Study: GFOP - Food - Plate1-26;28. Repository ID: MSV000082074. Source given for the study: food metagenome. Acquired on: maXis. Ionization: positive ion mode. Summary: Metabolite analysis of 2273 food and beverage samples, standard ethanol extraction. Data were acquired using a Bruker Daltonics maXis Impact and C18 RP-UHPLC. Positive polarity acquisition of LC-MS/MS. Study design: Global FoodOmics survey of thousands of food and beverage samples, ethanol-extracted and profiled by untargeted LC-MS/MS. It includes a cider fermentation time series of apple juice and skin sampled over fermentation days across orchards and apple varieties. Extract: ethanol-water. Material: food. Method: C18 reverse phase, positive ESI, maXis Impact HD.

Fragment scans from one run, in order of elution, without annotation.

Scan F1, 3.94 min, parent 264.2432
206.085 : 1000
177.137 : 402
247.086 : 393
207.090 : 346
219.094 : 257
248.092 : 145
185.072 : 136
235.091 : 99
135.088 : 69
136.100 : 68
147.094 : 65
149.111 : 55
167.057 : 51
189.108 : 42
167.124 : 42

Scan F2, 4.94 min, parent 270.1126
182.097 : 1000
165.069 : 317
210.091 : 301
180.081 : 185
167.075 : 126
183.099 : 111
168.080 : 94
242.116 : 84
166.073 : 68
211.093 : 55
181.085 : 53
115.055 : 42
105.070 : 39
155.084 : 39
141.072 : 34
153.017 : 34
163.124 : 26

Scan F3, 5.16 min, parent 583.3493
251.200 : 1000
269.210 : 315
252.204 : 213
233.191 : 179
215.181 : 107
151.113 : 89
109.100 : 82
270.215 : 73
234.194 : 67
195.139 : 63
123.117 : 53
261.113 : 50
95.086 : 39
215.107 : 37
233.116 : 36
287.218 : 34
155.104 : 33
305.233 : 32
253.208 : 30
135.116 : 30
133.100 : 29
216.182 : 29
210.091 : 28
137.095 : 26
139.111 : 26
110.105 : 26
243.100 : 26
93.069 : 26

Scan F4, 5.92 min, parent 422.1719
263.080 : 1000
281.092 : 351
309.086 : 351
264.084 : 145
422.170 : 57
291.075 : 55
310.090 : 52
206.087 : 49
404.171 : 47
376.167 : 46
282.095 : 41
210.091 : 37

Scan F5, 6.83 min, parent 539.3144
483.248 : 1000
104.108 : 322
484.251 : 176
337.275 : 163
146.982 : 159
502.330 : 109
473.197 : 74
337.207 : 68
539.314 : 64
184.074 : 52
105.110 : 38
86.098 : 37
503.336 : 32
338.275 : 32
509.774 : 28
502.260 : 27
474.200 : 22
240.099 : 21

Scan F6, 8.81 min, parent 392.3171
392.318 : 1000
168.065 : 577
151.061 : 151
150.054 : 124
152.061 : 43
136.042 : 40
169.070 : 40
153.043 : 36
137.063 : 33

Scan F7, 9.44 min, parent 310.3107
310.310 : 1000
189.058 : 27

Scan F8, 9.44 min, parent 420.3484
420.348 : 1000
168.065 : 562
151.062 : 202
150.055 : 121
169.067 : 48
136.037 : 41
152.063 : 33
153.046 : 33
140.142 : 22
203.055 : 18
135.030 : 17
138.052 : 16

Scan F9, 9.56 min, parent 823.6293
184.074 : 1000
423.309 : 865
424.310 : 198
820.604 : 72
425.314 : 42
765.530 : 37
185.076 : 34
365.108 : 29
635.581 : 28

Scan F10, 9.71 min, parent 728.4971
728.499 : 1000
184.073 : 200
589.477 : 94
505.328 : 55
621.426 : 55
447.288 : 52
590.471 : 38

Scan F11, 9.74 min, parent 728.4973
728.495 : 1000
184.074 : 187
589.485 : 123
337.107 : 99
277.219 : 77
590.476 : 53
563.378 : 45
338.104 : 44
233.175 : 39
151.114 : 37

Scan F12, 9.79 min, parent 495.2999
495.300 : 1000
184.075 : 9
419.263 : 8
242.283 : 6

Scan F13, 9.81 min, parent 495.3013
495.300 : 1000
184.070 : 116
492.556 : 104

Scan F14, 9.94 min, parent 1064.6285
599.503 : 1000
600.508 : 405
818.533 : 204
220.037 : 160
601.511 : 92
819.533 : 91
466.131 : 88
1064.632 : 77
152.070 : 47
448.124 : 41
430.113 : 41
848.541 : 37
250.049 : 35
263.240 : 30
866.553 : 27
1028.604 : 27
820.539 : 22
1046.609 : 22
849.542 : 22
467.135 : 20

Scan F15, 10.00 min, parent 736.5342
736.534 : 1000
184.074 : 78
734.577 : 12
185.074 : 9
482.308 : 7

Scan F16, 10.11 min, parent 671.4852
671.486 : 1000
184.073 : 195
319.223 : 40
669.471 : 36
375.258 : 31
669.421 : 25
575.503 : 17

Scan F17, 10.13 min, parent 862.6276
264.270 : 1000
520.506 : 631
824.391 : 566
184.074 : 513
521.515 : 460
597.490 : 393
842.400 : 373
825.408 : 265
488.126 : 236
843.414 : 231
472.131 : 217
265.271 : 214
282.281 : 212
474.145 : 182
245.924 : 177
502.495 : 169
490.139 : 163
767.374 : 158
503.127 : 151
598.488 : 143
806.383 : 142
489.127 : 141
768.380 : 139
826.395 : 138
844.617 : 128
506.145 : 116
491.138 : 114
514.139 : 113

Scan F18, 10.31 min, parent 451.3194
187.037 : 1000
140.146 : 138
188.040 : 104
451.323 : 81
205.044 : 49
416.361 : 49

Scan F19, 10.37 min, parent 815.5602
184.074 : 1000
815.560 : 172
185.077 : 75
631.565 : 30
479.374 : 27
813.690 : 21

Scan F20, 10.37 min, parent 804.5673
184.073 : 1000
749.512 : 130
146.982 : 121
802.621 : 88
625.516 : 83
337.108 : 83
750.514 : 66
157.106 : 53
603.532 : 51
626.528 : 48
185.075 : 47
505.329 : 44
626.594 : 43
750.575 : 41
389.248 : 41
186.126 : 39
125.002 : 32
563.374 : 32
445.272 : 27
679.462 : 27
175.131 : 27
447.293 : 26

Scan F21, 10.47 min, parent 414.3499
151.075 : 1000
414.351 : 280
152.081 : 206
191.105 : 190
150.069 : 190
105.071 : 114
122.096 : 65
205.122 : 63
165.091 : 58
411.478 : 49
312.331 : 47
173.097 : 32
164.084 : 31
122.073 : 28
177.091 : 26
411.344 : 23
175.076 : 22
178.096 : 22
137.059 : 21

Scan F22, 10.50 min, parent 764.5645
764.566 : 1000
184.074 : 254
185.075 : 31
761.588 : 21
627.534 : 12
762.583 : 11
623.505 : 9

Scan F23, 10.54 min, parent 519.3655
519.361 : 1000
517.372 : 295
215.132 : 262
409.332 : 208
410.336 : 176
431.316 : 122
270.308 : 117

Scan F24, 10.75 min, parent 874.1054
874.104 : 1000
575.504 : 295
576.511 : 100
872.593 : 67
447.296 : 54
679.460 : 41
621.426 : 39
563.374 : 39
795.536 : 35
99.081 : 33
591.489 : 31
505.335 : 31
188.097 : 30
577.518 : 30
389.247 : 25
521.305 : 25
220.038 : 25
215.142 : 23
117.092 : 22
737.486 : 21
175.135 : 21

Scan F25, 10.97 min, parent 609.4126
609.411 : 1000
447.294 : 110
505.335 : 94
389.248 : 93
606.492 : 88
313.274 : 82
607.483 : 73
606.454 : 61

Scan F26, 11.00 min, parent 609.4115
609.413 : 1000
606.479 : 263
607.490 : 95

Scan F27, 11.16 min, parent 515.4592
144.081 : 1000
145.084 : 416
148.076 : 198
422.395 : 97
136.075 : 88
495.441 : 69
368.390 : 56
130.067 : 49
423.403 : 43
512.468 : 41
351.362 : 35
369.395 : 31
149.081 : 25
513.468 : 23

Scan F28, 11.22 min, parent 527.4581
160.077 : 1000
159.092 : 765
177.102 : 675
509.444 : 193
524.602 : 189
161.080 : 163
527.461 : 124
130.065 : 107
510.447 : 73
132.084 : 62
148.077 : 45
525.623 : 40
132.046 : 40
158.059 : 39

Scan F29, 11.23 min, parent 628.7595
628.759 : 1000
447.294 : 76
474.315 : 55
586.443 : 55
505.335 : 49
389.250 : 41
438.294 : 41
355.285 : 34
530.381 : 33
621.421 : 33

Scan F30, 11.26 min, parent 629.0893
628.758 : 1000
629.094 : 704
629.430 : 515
628.415 : 230
628.075 : 159
629.357 : 55
629.553 : 55

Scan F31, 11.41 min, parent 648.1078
648.104 : 1000
447.300 : 49
505.339 : 47
264.275 : 46
380.244 : 46
646.507 : 42
496.333 : 39
244.168 : 37
409.262 : 33
564.382 : 31
438.293 : 29
391.245 : 29
429.285 : 28

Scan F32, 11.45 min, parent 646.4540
447.288 : 1000
389.250 : 934
438.290 : 709
621.424 : 639
380.244 : 582
496.329 : 549
467.307 : 517
467.815 : 465
563.374 : 390
409.273 : 357

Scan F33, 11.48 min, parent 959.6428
959.640 : 1000
823.547 : 65
765.499 : 57
707.459 : 52
708.448 : 52
957.170 : 47
902.722 : 46
475.290 : 41
533.316 : 39

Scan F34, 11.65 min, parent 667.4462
667.451 : 1000
467.812 : 44
397.292 : 43
383.319 : 39
505.321 : 34
510.321 : 31
447.290 : 31
533.327 : 29
481.308 : 26

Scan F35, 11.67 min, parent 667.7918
667.788 : 1000
383.314 : 80
397.295 : 49
409.261 : 47
447.297 : 42
467.318 : 40
117.091 : 38
438.284 : 32
380.245 : 31
313.198 : 27
475.298 : 26
651.439 : 25
505.331 : 24
563.372 : 24
271.233 : 23
400.270 : 21
554.356 : 20
525.354 : 20
157.105 : 20
649.418 : 20

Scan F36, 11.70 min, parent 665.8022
621.417 : 1000
467.311 : 924
496.829 : 739
409.273 : 565
438.286 : 549
117.089 : 543
389.253 : 527
563.376 : 522
447.294 : 495
651.771 : 462
157.105 : 440
505.336 : 418
662.527 : 413

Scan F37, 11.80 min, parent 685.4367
685.437 : 1000
553.338 : 5

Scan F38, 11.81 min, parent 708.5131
607.392 : 1000
551.330 : 924
663.455 : 835
495.268 : 708
664.460 : 493
608.395 : 461
552.333 : 346
496.270 : 181
665.463 : 95
609.396 : 93
439.204 : 80
708.513 : 57
553.332 : 51
497.277 : 36
440.211 : 28

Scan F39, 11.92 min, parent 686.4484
686.446 : 1000
629.472 : 61
475.288 : 51
670.764 : 48
481.814 : 44
683.443 : 44
157.100 : 43
672.119 : 43
533.326 : 42
505.340 : 42

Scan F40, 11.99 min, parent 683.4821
615.496 : 1000
616.498 : 321
617.500 : 147
447.292 : 46
90.976 : 44
680.452 : 32
409.263 : 31
438.289 : 28
496.329 : 28
331.211 : 27
551.333 : 25
554.872 : 25
380.748 : 24
505.332 : 23
495.273 : 23
607.389 : 23
679.464 : 23
417.247 : 22
438.799 : 22
552.331 : 22

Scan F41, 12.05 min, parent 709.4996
641.513 : 1000
642.517 : 406
643.524 : 115
705.805 : 78
706.470 : 56
90.978 : 47
495.261 : 45
706.128 : 41
707.478 : 33
551.321 : 31
707.730 : 31
687.130 : 30
687.472 : 29

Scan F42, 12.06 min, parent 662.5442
662.543 : 1000
591.480 : 20
321.241 : 20
592.461 : 16

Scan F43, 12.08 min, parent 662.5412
662.542 : 1000
321.243 : 27
591.459 : 16

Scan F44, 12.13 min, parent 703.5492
703.552 : 1000
701.531 : 307
293.209 : 174
447.310 : 112
641.505 : 83
423.257 : 56
587.470 : 51
383.310 : 48
321.235 : 47

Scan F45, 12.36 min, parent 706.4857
706.483 : 1000
703.550 : 782
704.552 : 386
293.205 : 78
447.301 : 71
615.500 : 52
409.269 : 45
321.244 : 42
383.316 : 41
351.725 : 39
409.333 : 36
175.132 : 33
448.309 : 32
323.256 : 29
411.347 : 28
467.796 : 28

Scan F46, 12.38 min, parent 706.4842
706.483 : 1000
703.554 : 429
704.552 : 318
615.500 : 78
321.238 : 65
554.376 : 65
449.328 : 61
496.329 : 56
617.514 : 46
293.210 : 43
380.242 : 42
438.275 : 40
371.241 : 36
525.361 : 33
467.305 : 31

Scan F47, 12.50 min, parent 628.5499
521.455 : 1000
327.253 : 804
409.330 : 475
183.173 : 385
355.285 : 385
543.432 : 369
522.456 : 286
381.305 : 282
625.301 : 272
353.265 : 266
349.237 : 252

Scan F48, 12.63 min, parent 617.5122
617.513 : 1000
540.009 : 65

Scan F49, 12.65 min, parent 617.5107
617.511 : 1000
617.434 : 52

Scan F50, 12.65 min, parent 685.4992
617.514 : 1000
618.516 : 570
683.521 : 197
619.521 : 115
683.428 : 66

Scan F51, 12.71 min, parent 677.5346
677.534 : 1000
523.471 : 219
675.510 : 125
155.067 : 114
545.453 : 103
355.285 : 95
449.324 : 85
421.288 : 66
422.302 : 54
551.509 : 51
327.256 : 48
546.458 : 48
573.493 : 48
